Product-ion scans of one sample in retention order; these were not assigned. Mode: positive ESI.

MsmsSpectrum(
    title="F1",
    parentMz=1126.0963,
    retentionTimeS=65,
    peak_mz=[1087.0037,1078.1548,993.0560,980.0804,972.4822,923.0212,922.0237,789.9326,773.1136,744.8314,690.0331,589.7253,570.0246,566.9368,559.9031,545.9274,438.9744,433.8370,321.9271,299.9217,283.1107,209.0764,206.0965,206.0684,205.0939,188.0645,150.9340,146.0618],
    rel=[62,33,29,44,75,64,344,39,67,60,44,64,46,64,36,82,57,70,72,31,54,60,250,47,1000,436,109,78]
)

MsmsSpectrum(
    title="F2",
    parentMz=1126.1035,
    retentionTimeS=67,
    peak_mz=[1124.4589,1074.9490,950.6983,942.3376,923.9943,923.0225,922.0139,921.9207,790.0610,677.9846,675.9838,626.9791,589.0056,503.0324,320.1937,210.2477,208.9762,207.0432,206.7731,206.0863,205.8228,205.0938,189.0704,188.0689,170.0548],
    rel=[18,28,33,14,59,40,134,43,13,22,25,28,20,38,14,16,33,30,11,57,17,1000,57,475,43]
)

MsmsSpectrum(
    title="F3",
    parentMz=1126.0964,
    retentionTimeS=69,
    peak_mz=[1069.7948,1011.8739,944.9722,943.9688,923.0207,922.9307,922.5504,922.0003,921.6854,790.0598,789.9935,762.8484,678.6709,677.9822,621.1063,602.0151,571.9695,339.9515,329.9713,243.9479,206.1010,205.0961,205.0698,202.0875,189.0659,188.0696,188.0369,142.0657],
    rel=[25,47,46,53,63,69,26,390,50,57,63,51,34,46,47,53,65,69,56,24,190,1000,187,50,154,792,85,38]
)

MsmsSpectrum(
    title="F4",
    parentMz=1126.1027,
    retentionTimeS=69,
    peak_mz=[943.9594,928.0813,923.0534,922.9794,922.9204,922.8326,922.0021,921.9022,907.7457,886.1710,877.5192,789.9881,747.9212,736.6432,678.9812,678.9584,678.8567,675.9769,636.7247,563.9162,528.8919,428.9867,411.9757,319.9061,206.1089,206.0884,205.0966,188.0659],
    rel=[38,24,62,59,50,24,177,23,32,38,25,92,32,33,37,34,25,46,44,33,24,33,38,49,73,53,1000,515]
)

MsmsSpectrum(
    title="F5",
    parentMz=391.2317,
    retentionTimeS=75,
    peak_mz=[391.2363,389.0828,370.2093,363.0826,347.1822,336.0909,329.0691,327.1702,249.0559,245.1733,244.1410,149.0250],
    rel=[1000,225,130,215,185,230,245,220,55,225,220,430]
)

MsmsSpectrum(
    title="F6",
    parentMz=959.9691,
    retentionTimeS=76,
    peak_mz=[959.9657,957.9670,901.9777,734.9171,713.9536,708.1976,643.9775,642.0231,545.9781,469.1144,439.0611,424.4817,344.9268,229.9224],
    rel=[1000,329,159,164,169,169,348,155,92,140,53,280,188,169]
)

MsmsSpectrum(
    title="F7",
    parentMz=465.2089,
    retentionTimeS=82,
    peak_mz=[443.9370,423.2379,403.3245,403.2111,364.0844,354.1821,353.1880,332.1312,329.1853,206.0972,205.0979,189.0669,188.0700],
    rel=[127,130,107,92,104,133,107,52,205,191,1000,220,491]
)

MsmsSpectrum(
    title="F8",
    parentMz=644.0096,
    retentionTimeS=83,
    peak_mz=[644.0135,635.7338,596.0460,583.1558,401.0976,370.9830,362.1531,222.9931],
    rel=[1000,93,112,88,90,74,77,128]
)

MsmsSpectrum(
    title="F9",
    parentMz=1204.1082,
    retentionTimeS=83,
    peak_mz=[1143.0532,1137.7794,1093.3108,945.9757,945.0009,943.9893,942.7515,922.0430,743.2021,667.0450,627.8806,622.0714,589.0256,566.8346,469.1080,391.8621,387.9617,338.2184,298.9102,286.0128,285.1022,284.1052,283.1055,283.0266,281.1258,264.1378,249.0534,243.0457],
    rel=[43,60,39,93,127,755,35,50,53,47,52,86,45,65,47,45,95,36,52,33,67,114,1000,82,60,57,50,33]
)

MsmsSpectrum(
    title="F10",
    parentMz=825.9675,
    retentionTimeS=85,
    peak_mz=[825.9588,747.0132,695.9391,675.9364,673.0124,657.9474,641.9543,623.0213,622.0339,581.9194,558.0284,540.0092,537.9874,431.9639,357.9034,337.8842,335.9050,292.9319,291.9369,289.9170,274.9089,268.8708,254.9191,245.8902,238.9035,207.0992,205.0980,188.0696],
    rel=[965,102,179,107,144,107,102,241,1000,184,107,123,91,128,126,102,136,94,166,134,134,126,128,136,104,120,329,307]
)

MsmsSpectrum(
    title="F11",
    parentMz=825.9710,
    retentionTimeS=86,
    peak_mz=[693.9171,623.0457,622.0350,622.0032,621.8688,621.6258,539.9768,477.9910,470.9257,469.9365,433.9283,421.9358,393.9382,374.9423,349.9521,339.9003,337.8908,334.9078,316.9618,299.9313,283.1053,269.9433,263.8873,254.8954,248.9161,206.1037,205.0961,188.0682],
    rel=[264,365,1000,652,171,147,147,127,127,157,157,171,171,141,141,144,141,151,211,261,137,161,167,234,134,181,592,656]
)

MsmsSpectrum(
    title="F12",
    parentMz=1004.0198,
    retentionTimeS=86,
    peak_mz=[946.0171,944.9856,944.9099,944.1268,943.9905,943.2610,922.0511,789.9926,773.3621,749.8858,644.0125,595.2405,279.0632,251.0793,163.0719],
    rel=[155,71,30,59,1000,64,62,27,98,34,36,86,112,73,32]
)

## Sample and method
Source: Staphylococcus aureus
Acquired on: maXis
Study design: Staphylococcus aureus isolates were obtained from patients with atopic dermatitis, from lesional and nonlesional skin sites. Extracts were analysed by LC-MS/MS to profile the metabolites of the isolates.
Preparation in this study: Extraction with 50/50 ethyl acetate/methanol, cleanup on Oasis HLB SPE cartridges (30 mg), LC-MS/MS on a maXis instrument.
Clinical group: atopic dermatitis
Material: bacterial isolate extract
Extract: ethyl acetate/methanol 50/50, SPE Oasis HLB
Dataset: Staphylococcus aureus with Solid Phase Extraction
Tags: metabolomics, LC-MS
